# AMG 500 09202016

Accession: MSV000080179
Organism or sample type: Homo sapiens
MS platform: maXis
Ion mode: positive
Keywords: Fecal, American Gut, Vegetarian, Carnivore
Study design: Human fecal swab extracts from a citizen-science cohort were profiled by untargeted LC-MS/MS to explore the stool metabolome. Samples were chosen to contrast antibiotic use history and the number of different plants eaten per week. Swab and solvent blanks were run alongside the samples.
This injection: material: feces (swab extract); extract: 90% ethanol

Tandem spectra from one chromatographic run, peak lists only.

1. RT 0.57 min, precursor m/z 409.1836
409.1837(100)
407.1887(16)
387.2455(1)
356.8974(1)
354.1786(1)
350.1772(1)
349.1923(1)
348.0624(1)
340.2330(1)
339.2256(5)
324.1621(1)
288.1516(1)
285.1127(1)
232.0539(1)
216.0871(1)
205.9557(1)
204.0822(1)
191.1859(1)
188.0974(1)
188.0269(1)
166.0838(1)
155.9998(1)
144.1124(1)
141.0606(1)
132.1036(1)
120.0788(2)
119.0501(1)
108.0863(1)

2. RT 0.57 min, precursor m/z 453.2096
453.2105(100)
451.2117(13)
451.0921(1)
451.0286(1)
450.7614(1)
411.0384(1)
398.6955(1)
393.2067(1)
365.1503(1)
344.3990(1)
293.0888(1)
287.0520(1)
285.0153(1)
276.1506(1)
248.1510(1)
242.1054(1)
241.1385(1)
233.1535(1)
228.0644(1)
201.9595(1)
195.1222(1)
188.0655(1)
178.0765(1)
133.0832(1)
132.1047(1)
114.0942(1)
100.0391(1)
87.0446(1)

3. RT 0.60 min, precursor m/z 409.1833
409.1827(100)
407.1882(16)
407.1241(2)
373.9383(1)
357.2375(1)
354.0924(1)
344.1277(1)
339.2202(4)
335.1878(1)
319.1667(1)
289.0068(1)
271.0648(1)
267.1670(2)
247.1239(1)
231.2114(1)
226.0705(1)
212.2036(1)
203.0141(1)
193.0921(1)
178.0856(1)
166.0837(1)
158.0816(1)
156.0768(1)
143.0576(1)
137.0720(1)
133.0990(1)
124.0900(1)
75.0248(1)

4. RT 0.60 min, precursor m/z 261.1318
261.1303(100)
231.0292(3)
224.1215(3)
215.1517(3)
214.1446(21)
203.0963(2)
201.0183(3)
197.1301(5)
196.1716(3)
189.0541(3)
166.9777(3)
163.9078(3)
158.0280(3)
149.0165(4)
144.1086(3)
140.0665(3)
132.1061(3)
130.0853(3)
129.0959(3)
123.0385(2)
114.0535(3)
111.0423(3)
107.0476(4)
86.0980(15)
85.0458(3)
84.0780(3)
84.0455(4)
83.0616(4)

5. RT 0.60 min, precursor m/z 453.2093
453.2112(100)
451.2151(10)
451.1611(2)
431.1147(2)
394.2123(3)
337.1888(2)
304.2249(1)
291.0421(2)
275.0962(2)
272.0726(2)
266.1317(2)
258.1452(2)
255.1265(1)
250.0675(2)
242.1067(1)
220.9660(2)
206.9618(1)
199.0512(2)
185.0475(2)
169.0467(1)
166.0831(3)
163.0523(2)
158.9724(1)
158.1486(1)
149.9844(1)
143.0561(1)
118.0814(2)
111.0738(2)

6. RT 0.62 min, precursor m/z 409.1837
409.1822(100)
407.3784(1)
407.2491(2)
407.1884(13)
407.0782(1)
389.0406(2)
384.2462(1)
358.2338(1)
355.9149(1)
353.1791(1)
350.1963(1)
342.4246(1)
339.2190(3)
338.2099(1)
332.9985(2)
311.0566(1)
294.9929(1)
264.1306(1)
250.9390(2)
211.0765(2)
188.0540(2)
184.1300(1)
182.0805(1)
182.0475(2)
176.0747(1)
129.0514(1)
123.1157(1)
115.0804(1)

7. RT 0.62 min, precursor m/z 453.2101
453.2092(100)
451.2132(11)
451.1427(1)
393.2011(1)
393.1671(2)
357.2438(1)
351.9926(2)
339.2202(1)
332.1072(1)
305.1144(1)
295.9865(1)
283.0583(2)
228.9277(1)
182.0789(2)
179.0049(3)
172.0959(1)
171.1237(2)
166.0829(2)
165.9952(1)
160.0061(1)
155.0364(1)
147.1151(1)
136.0742(1)
130.0228(1)
123.0426(1)
120.0812(1)
118.0814(1)
111.0457(2)

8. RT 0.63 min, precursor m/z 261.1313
261.1312(100)
244.1389(3)
244.1164(2)
243.1362(7)
242.1491(4)
215.1431(7)
214.1420(18)
212.1097(2)
208.0838(2)
202.0838(3)
180.0659(2)
178.9908(2)
171.0611(2)
170.0607(3)
154.0883(2)
149.0854(2)
148.0583(2)
145.0713(2)
143.0793(2)
140.0686(6)
134.0966(2)
113.0608(2)
112.0794(2)
102.0519(2)
86.0958(11)
85.0838(3)
85.0472(2)
83.0562(2)

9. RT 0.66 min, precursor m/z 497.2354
497.2344(100)
495.2398(12)
437.2421(2)
412.2101(1)
403.9724(1)
385.9867(2)
384.8193(2)
347.0131(1)
342.9413(2)
336.1529(1)
333.1052(2)
331.0769(1)
325.1455(2)
312.0857(2)
279.0888(2)
269.0291(1)
264.1270(1)
235.1347(2)
219.0547(2)
200.0491(3)
189.0443(1)
182.0771(2)
166.0823(2)
145.0709(2)
143.0773(2)
126.0310(2)
120.0794(4)
89.0600(2)

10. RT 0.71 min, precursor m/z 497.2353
497.2377(100)
495.2454(12)
495.1843(2)
479.3217(2)
453.2037(2)
437.2371(6)
437.0939(2)
435.2778(2)
402.1167(2)
356.1825(2)
336.0468(3)
331.2313(4)
316.1243(2)
276.1111(3)
267.0658(2)
254.0829(2)
231.0796(4)
215.1447(3)
214.1440(2)
191.0261(2)
186.0804(3)
166.0776(2)
165.0877(2)
148.0801(4)
120.0764(3)
119.0466(3)
91.0350(3)
84.0797(2)

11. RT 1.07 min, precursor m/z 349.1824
349.1855(100)
347.1828(6)
325.3934(8)
323.1336(4)
315.1454(9)
311.0150(4)
301.2145(7)
301.1006(8)
287.1248(5)
278.0272(4)
275.2597(4)
253.9215(8)
238.0673(5)
235.1717(8)
231.0923(8)
227.2015(11)
226.9005(4)
218.0686(5)
214.1464(6)
211.1236(5)
210.9035(7)
201.1295(4)
199.1488(6)
188.0827(5)
177.0503(4)
173.1204(4)
136.0667(6)
134.9401(6)

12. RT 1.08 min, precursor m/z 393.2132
393.2090(100)
391.2144(7)
375.2367(6)
355.1814(9)
347.1897(32)
345.2013(8)
334.8849(7)
327.1553(6)
315.1174(6)
303.1898(8)
295.1653(6)
277.1028(7)
276.1599(5)
272.1103(7)
244.0818(6)
242.0018(7)
233.0666(6)
227.0918(7)
189.0426(6)
189.0021(7)
172.9736(6)
172.0743(5)
149.0225(24)
147.0821(5)
138.9840(6)
132.0399(7)
127.1465(8)
85.1038(8)

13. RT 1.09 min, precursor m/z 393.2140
393.2110(100)
391.1402(9)
380.0514(8)
372.9176(7)
367.0254(8)
366.8484(8)
363.1250(7)
360.2894(10)
341.2528(11)
311.9654(8)
308.1332(11)
307.1330(16)
302.0445(8)
281.0357(7)
257.0315(12)
239.1449(7)
225.1324(10)
199.1654(7)
198.0557(10)
182.0546(11)
175.0070(8)
170.0354(7)
150.0239(8)
149.0170(14)
132.9610(9)
107.0476(9)
98.9857(9)
81.0689(8)

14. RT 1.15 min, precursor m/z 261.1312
261.1320(100)
243.1365(12)
218.9789(5)
206.1326(6)
198.1847(6)
197.0499(6)
189.1184(7)
160.0766(2)
147.1080(4)
141.0736(5)
132.1014(16)

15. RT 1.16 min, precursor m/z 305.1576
305.1560(100)
303.2676(13)
303.1853(26)
303.1451(26)
298.9147(21)
293.1673(17)
289.1230(18)
285.2805(19)
279.9360(18)
268.9062(22)
263.9049(30)
263.0848(14)
253.8774(18)
235.0626(16)
229.0746(29)
227.2058(17)
178.9474(16)
175.1519(16)
169.0338(17)
166.0885(21)
141.0549(18)
129.1008(14)
118.9647(13)
114.0922(18)
111.1129(19)
107.0840(15)
103.0930(13)
81.0677(19)

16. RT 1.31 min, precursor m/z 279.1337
279.1311(34)
269.1116(23)
246.1557(5)
235.1638(14)
234.1281(27)
221.0919(24)
216.1602(17)
216.0976(14)
215.0237(12)
213.9197(34)
203.0591(13)
199.1388(15)
170.0250(15)
166.0874(31)
162.1358(18)
141.0877(12)
137.0569(10)
137.0081(15)
136.0769(100)
130.1073(29)
125.8581(23)
123.1203(13)
118.0743(14)
118.0015(16)
116.0694(60)
91.0542(17)
78.0419(14)

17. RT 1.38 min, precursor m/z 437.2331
437.2354(100)
435.3382(7)
370.2122(7)
327.1680(8)
309.1196(14)
308.9494(9)
305.1264(7)
271.0201(10)
270.0153(9)
267.1726(12)
266.1577(12)
264.0270(9)
259.0758(8)
253.0924(7)
248.8689(11)
235.0729(10)
212.8640(9)
210.0703(10)
199.1752(9)
193.0100(12)
192.1011(7)
191.0214(7)
167.1205(8)
165.1614(8)
157.9903(7)
135.0569(11)
123.1155(9)
89.0581(7)

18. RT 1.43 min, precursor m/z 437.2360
437.2375(100)
377.1459(12)
368.8817(6)
355.1338(14)
352.1885(12)
350.1851(5)
323.2478(11)
311.1671(16)
301.0197(10)
267.1695(13)
263.9910(10)
250.0782(14)
248.9755(12)
238.8105(11)
228.8186(13)
224.0765(11)
223.0804(7)
210.0827(13)
193.1020(18)
190.9919(17)
156.9778(9)

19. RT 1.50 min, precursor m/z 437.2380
437.2351(100)
435.0789(12)
406.9290(10)
402.1670(10)
382.2037(12)
379.2037(10)
377.2732(14)
371.2498(11)
367.7923(20)
357.2241(12)
339.2257(17)
332.8649(11)
329.1851(12)
292.1666(10)
282.8406(13)
280.0387(20)
239.0910(14)
237.0636(20)
233.9301(12)
231.0358(10)
228.0889(14)
218.1211(17)
207.0732(12)
191.0358(14)
189.8770(14)
178.1311(13)
155.9850(11)
148.0877(12)

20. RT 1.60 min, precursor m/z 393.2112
393.2094(100)
388.2206(7)
369.2458(5)
365.2021(6)
357.2038(7)
348.1844(6)
347.1856(9)
331.2041(5)
329.1735(5)
321.0027(6)
317.2527(4)
313.2195(5)
296.0455(7)
288.1107(5)
252.9364(8)
250.0778(5)
243.9884(4)
234.7787(6)
209.8141(6)
200.0365(6)
189.1682(8)
180.0986(5)
173.1329(5)
159.9823(8)
151.1010(5)
149.0214(22)
97.0892(6)
86.0940(9)

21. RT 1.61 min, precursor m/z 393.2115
393.2060(100)
376.2180(3)
375.2215(3)
370.2045(5)
359.2464(4)
354.3556(3)
347.2038(5)
341.2347(3)
337.1779(5)
329.1796(3)
276.9628(4)
273.1801(4)
226.0643(4)
220.0416(3)
216.1167(3)
186.0998(4)
182.0034(4)
173.0532(3)
165.0386(7)
149.0232(13)
143.1163(5)
143.0379(3)
138.0537(3)
120.0822(4)
119.0537(4)
112.0408(3)
107.0879(3)
100.0400(3)

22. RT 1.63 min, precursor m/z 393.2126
393.2106(100)
366.1959(3)
365.1925(4)
348.1800(3)
347.1965(4)
337.1558(4)
335.1631(7)
329.1752(9)
309.1835(4)
307.1288(4)
301.1221(5)
298.1161(4)
266.0856(4)
260.1330(4)
258.0168(3)
254.0954(4)
233.1408(4)
232.1455(4)
232.1158(4)
231.1423(4)
230.1432(5)
216.1191(5)
215.7828(3)
205.1042(4)
168.1008(4)
167.0179(4)
149.0201(12)
147.0746(4)

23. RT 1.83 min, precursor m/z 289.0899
289.0915(100)
284.9274(6)
282.8728(6)
245.1089(7)
227.9583(7)
227.1914(7)
209.0459(6)
135.0468(8)
129.0504(6)
115.0041(7)
114.0503(10)
113.0585(6)
107.0884(14)
84.0789(6)

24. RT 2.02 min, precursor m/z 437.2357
437.2296(100)
417.2507(7)
412.9988(8)
386.2889(8)
375.2373(6)
365.1959(5)
358.2062(6)
343.0589(9)
342.0125(9)
340.8861(5)
331.2258(8)
322.1949(6)
315.1823(6)
315.1110(6)
304.1031(9)
299.0353(6)
286.1603(7)
280.8563(6)
260.0908(5)
254.1034(6)
234.0765(6)
217.0052(9)
216.0977(7)
177.1625(6)
172.9495(7)
158.9693(7)
87.0541(8)
85.1012(14)

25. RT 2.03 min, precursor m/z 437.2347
437.2338(100)
424.8681(7)
416.1759(3)
413.2032(7)
409.2284(8)
376.1549(4)
373.2296(6)
371.1831(4)
370.2074(6)
341.2486(6)
339.1336(6)
325.1541(5)
319.9196(7)
284.1229(5)
277.2396(6)
237.1057(9)
227.2009(5)
215.0963(8)
200.9608(6)
183.0638(10)
177.0827(10)
170.9246(8)
159.9694(10)
152.0418(5)
137.9751(5)
134.9683(7)
120.0818(10)

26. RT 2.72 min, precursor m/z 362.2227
360.1846(1)
283.1742(2)
265.1668(2)
239.1507(2)
215.1279(1)
190.1237(2)
177.1119(22)
166.0929(3)
164.1038(4)
155.1013(7)
146.0933(9)
145.0777(2)
135.0903(2)
134.0875(6)
133.0850(78)
131.0683(3)
124.0815(14)
122.0644(2)
120.0785(3)
111.0736(4)
107.0709(3)
102.0671(30)
97.0667(1)
91.0622(2)
90.0625(7)
89.0586(100)
87.0435(11)
80.0537(21)

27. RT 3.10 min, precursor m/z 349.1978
349.1972(100)
347.2355(13)
333.2480(9)
300.2465(7)
284.1478(7)
273.1338(11)
271.1481(8)
267.0650(10)
253.1629(7)
246.0999(7)
233.0539(9)
225.0660(7)
211.1373(11)
198.8528(8)
191.0665(13)
164.1429(8)
164.1073(7)
161.1154(7)
151.1131(11)
133.1024(11)
133.0875(7)
130.1003(10)
123.0803(8)
108.0794(8)
93.0688(22)
90.0599(8)
84.0816(15)
81.0680(11)

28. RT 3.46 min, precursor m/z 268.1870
262.8903(76)
245.1390(40)
226.1047(70)
195.1088(50)
193.0836(92)
189.1677(50)
184.1114(82)
172.9533(38)
170.0896(68)
166.0824(44)
165.1234(26)
145.1043(100)
133.1003(50)
116.9724(66)
105.0704(52)
95.0857(76)

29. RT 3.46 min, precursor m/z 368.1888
368.1918(81)
366.2539(74)
366.2257(94)
351.2343(36)
322.1841(42)
317.7347(36)
309.1764(40)
308.1620(48)
307.1826(49)
307.1525(46)
288.1441(32)
263.1833(46)
225.1473(47)
213.0750(33)
199.0664(49)
185.0278(81)
168.0844(52)
168.0598(34)
167.1468(44)
155.0874(86)
132.0102(46)
131.0842(100)
115.0104(38)
107.0844(55)
105.0711(39)
96.0887(34)
95.0843(50)
79.0532(31)

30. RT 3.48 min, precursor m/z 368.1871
368.1836(100)
366.2176(80)
366.1919(53)
365.2107(43)
351.2313(65)
348.2646(42)
333.1486(60)
325.1696(42)
323.2656(53)
309.1684(88)
308.2546(37)
308.1734(90)
307.1501(37)
290.2289(52)
283.1766(37)
281.0286(40)
251.1681(55)
248.1660(42)
247.1727(53)
225.1482(46)
195.0489(46)
150.9637(39)
133.0315(41)
132.0136(93)
130.0816(41)
125.0981(39)
117.0937(37)
117.0704(43)

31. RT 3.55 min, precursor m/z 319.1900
319.1863(29)
302.1784(20)
301.1724(38)
299.1277(10)
283.1699(34)
273.1884(14)
217.1203(15)
205.1271(13)
203.1064(23)
201.0910(17)
189.0912(14)
187.0520(12)
185.1328(12)
166.0914(15)
165.0910(100)
163.1143(17)
161.0576(26)
150.1060(10)
147.1154(21)
141.0673(16)
139.1086(13)
137.0970(13)
135.1171(14)
123.0809(19)
121.1033(14)
108.0900(10)
86.0946(15)
85.0648(10)

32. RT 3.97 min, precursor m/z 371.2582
371.2589(63)
355.2594(8)
354.2499(9)
353.2474(43)
335.2344(12)
326.2560(21)
325.2515(100)
307.2402(11)
229.1641(8)
213.1631(15)
199.1495(23)
199.1141(6)
197.1314(8)
171.1163(14)
167.0858(7)
165.1261(8)
159.1181(14)
157.0983(10)
155.0842(8)
147.1166(53)
145.1005(38)
133.1005(7)
131.0864(7)
129.0516(7)
121.1005(8)
119.0835(11)
109.0994(7)
105.0692(12)

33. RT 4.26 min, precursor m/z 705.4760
375.2871(4)
374.2781(4)
373.2733(11)
358.2817(23)
357.2793(100)
356.2646(4)
355.2638(14)
345.2105(4)
339.2671(6)
337.2532(5)
285.1848(8)
284.2060(3)
283.2073(3)
275.1996(3)
247.1704(3)
225.1641(6)
215.1797(5)
195.1372(4)
175.1493(3)
161.1318(5)
149.1322(4)
147.1158(6)
145.1000(3)
135.1181(5)
133.1006(3)
121.1020(3)
119.0857(3)
107.0844(3)

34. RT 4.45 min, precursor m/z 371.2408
371.2413(100)
353.2454(1)
351.2934(1)
347.1951(1)
346.2162(3)
345.2159(1)
328.6913(1)
327.1917(1)
317.1988(1)
310.2484(1)
293.2255(1)
249.1888(2)
241.1801(1)
237.1723(1)
226.2490(1)
206.2057(1)
199.1424(1)
199.0919(1)
172.0133(1)
159.1128(1)
139.0765(2)
133.0964(2)
115.0775(1)
107.0850(1)
101.0575(1)
95.0829(1)
93.0712(2)
79.0535(3)

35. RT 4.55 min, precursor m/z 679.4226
679.4258(100)
677.4288(2)
677.3737(2)
676.4790(2)
676.3826(2)
621.2949(2)
507.2748(2)
501.2469(2)
441.2260(4)
419.2419(2)
351.1653(2)
350.1841(1)
349.1837(3)
300.1970(1)
299.2058(2)
297.1956(1)
287.2183(2)
239.1786(1)
199.1533(2)
159.1147(1)
141.0655(2)
133.0844(1)
132.0874(2)
118.0839(2)
117.0664(2)
107.0867(1)
105.0679(1)
89.0596(2)

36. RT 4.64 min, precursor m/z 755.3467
755.3522(92)
753.3674(100)
752.5183(4)
695.3219(9)
693.3820(5)
635.3073(10)
634.3287(4)
575.2788(12)
574.3054(6)
573.2986(9)
515.2615(7)
513.2833(15)
455.2426(9)
453.2679(13)
313.2216(8)
185.1327(8)
183.1194(4)
177.1246(5)
173.1346(9)
171.1164(6)
169.0992(8)
147.1174(5)
145.1033(8)
133.0864(7)
131.0823(4)
119.0868(7)
105.0686(5)
91.0531(5)

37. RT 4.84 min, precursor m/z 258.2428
258.2432(100)
241.2329(3)
241.1934(1)
240.2332(23)
233.0273(1)
231.2515(1)
230.7620(1)
230.2473(50)
229.2854(1)
213.9734(1)
213.2438(2)
212.2341(5)
197.1975(1)
195.0192(2)
190.9611(1)
169.1023(1)
157.1128(1)
148.0963(1)
147.0397(1)
142.0503(1)
102.0928(1)
86.0591(1)

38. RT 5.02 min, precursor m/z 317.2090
317.2097(100)
277.2080(3)
261.0995(4)
255.2112(3)
254.2520(3)
245.2144(3)
243.1870(3)
199.0730(5)
197.1521(3)
193.1629(4)
189.0455(2)
165.1625(2)
163.1521(3)
161.0930(2)
159.0811(3)
151.1539(3)
151.1100(3)
135.1229(2)
123.1177(3)
119.0613(2)
109.0982(4)
107.0751(3)
99.0801(4)
95.0873(3)
93.0683(3)
83.0849(3)
81.0708(4)
79.0528(4)

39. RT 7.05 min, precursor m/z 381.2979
381.2983(100)
379.2871(8)
363.2251(2)
341.1832(2)
338.3448(2)
323.2957(2)
321.2794(2)
318.2780(2)
304.0950(2)
273.2515(2)
221.2300(2)
209.1312(2)
207.2126(2)
165.1623(2)
146.9996(2)
143.0902(2)
142.0753(2)
137.1305(6)
130.9998(2)
116.0689(2)
111.1183(2)
109.0987(3)
107.0884(2)
98.9837(3)
97.0996(4)
95.0905(2)
85.0982(2)
81.0691(5)

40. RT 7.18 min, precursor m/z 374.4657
290.3317(4)
276.3137(5)
262.2868(3)
248.2682(2)
230.2867(2)
194.1960(2)
192.1838(5)
176.2154(2)
166.1563(5)
162.1970(2)
154.1515(2)
153.1406(6)
152.1353(100)
148.1753(6)
140.1290(13)
134.1564(2)
124.1292(10)
121.1379(3)
120.1307(11)
108.1261(16)
106.1103(6)
96.1216(2)
95.1256(6)
94.1043(16)
91.0929(1)
83.1189(2)
81.1029(7)
80.0830(6)

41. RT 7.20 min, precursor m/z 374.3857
374.3848(100)
329.3689(1)
328.3717(3)
276.2576(1)
262.2379(1)
192.1449(1)
166.1202(1)
154.1157(1)
153.1079(1)
152.1028(15)
148.1414(1)
140.1000(2)
124.1029(1)
108.1032(3)
95.1051(1)
94.0843(2)
83.1029(1)
81.0862(2)

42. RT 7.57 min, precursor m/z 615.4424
615.4434(100)
613.4266(51)
612.4207(1)
413.2528(1)
356.3256(1)
331.1740(1)
313.2991(1)
312.2995(1)
311.2928(2)
149.1333(1)
133.0850(1)
121.1004(1)
81.0708(1)

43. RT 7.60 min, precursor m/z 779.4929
779.4913(100)
777.5541(26)
777.5103(18)
776.5533(39)
775.5522(68)
720.4728(6)
719.4771(16)
717.5056(5)
660.4521(14)
659.4471(24)
657.4553(5)
600.4342(16)
599.4313(31)
597.4415(5)
540.4066(9)
539.4040(21)
479.3834(8)
397.3791(4)
325.3131(4)
311.2937(8)
227.2002(7)
147.1194(7)
135.1147(6)
119.0850(5)
117.0883(5)
107.0829(4)
95.0858(8)
81.0688(8)

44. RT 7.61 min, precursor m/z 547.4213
545.4323(1)
545.3937(3)
544.4191(1)
544.3865(2)
414.3295(1)
315.2634(1)
312.2955(5)
311.2956(31)
297.2782(2)
283.2591(1)
229.2105(2)
228.2035(10)
227.2007(100)
199.1695(4)
198.1084(1)
172.1409(10)
171.1370(87)
147.1127(1)
133.0842(2)
127.1124(2)
123.1186(1)
119.0860(1)
101.0626(1)
95.0831(1)
89.0586(1)
85.1011(2)
83.0881(1)
81.0688(2)

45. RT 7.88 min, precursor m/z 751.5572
749.5226(2)
748.5236(5)
747.5247(3)
359.2777(2)
271.2225(1)
256.2334(2)
255.2319(12)
243.1976(1)
229.2065(1)
228.2033(14)
227.2003(100)
200.1727(12)
199.1689(99)
171.1375(14)
89.0599(1)
87.0415(1)

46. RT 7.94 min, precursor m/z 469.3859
469.3865(100)
467.4245(1)
467.4095(1)
467.3341(33)
347.2177(1)
313.2852(1)
292.3084(1)
98.9832(1)
95.0839(1)

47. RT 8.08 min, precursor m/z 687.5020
687.5029(100)
685.4869(13)
684.5435(1)
684.4795(1)
549.4858(1)
375.1931(1)
341.3325(2)
340.3303(3)
339.3222(1)

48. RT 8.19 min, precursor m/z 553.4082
553.4074(100)
551.6271(1)
551.4637(1)
551.4201(3)
550.6235(1)
504.4930(1)
473.3654(1)
459.3575(1)
437.9551(1)
421.7672(1)
373.3765(2)
339.3249(2)
335.2559(1)
312.2984(3)
311.2953(5)
295.2036(1)
209.1306(1)
205.1576(1)
195.1186(2)
188.1145(1)
181.0927(1)
166.0954(1)
165.0927(1)
153.0718(1)
117.0897(1)
97.1016(1)
95.0876(1)
83.0848(1)

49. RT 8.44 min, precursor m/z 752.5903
752.5897(37)
750.5240(1)
749.5190(4)
557.3727(1)
359.2820(1)
284.2654(1)
283.2642(5)
256.2338(3)
255.2318(12)
229.2094(1)
228.2044(13)
227.2010(100)
200.1726(1)
199.1696(11)
171.1385(4)
157.1223(1)
117.0901(2)

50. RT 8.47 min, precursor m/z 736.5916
736.5934(81)
733.4836(2)
313.2672(1)
303.2145(1)
285.2675(1)
284.2657(11)
283.2632(61)
271.2258(2)
256.2336(2)
255.2312(7)
228.2049(14)
227.2003(100)
199.1691(10)
172.1414(5)
171.1373(64)
117.0921(1)
98.9831(2)

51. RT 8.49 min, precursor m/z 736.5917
736.5940(61)
734.5806(1)
733.5648(1)
733.4875(3)
559.4686(1)
377.2434(1)
359.0279(1)
314.2781(2)
313.2753(3)
303.1237(1)
284.2677(5)
283.2635(26)
255.2315(12)
239.2349(1)
229.2047(2)
228.2034(15)
227.2002(100)
199.1688(8)
177.1114(1)
175.1315(1)
173.1389(1)
172.1421(2)
171.1365(26)
146.1110(1)
133.0938(2)
117.0917(2)
89.0598(1)
87.0435(1)
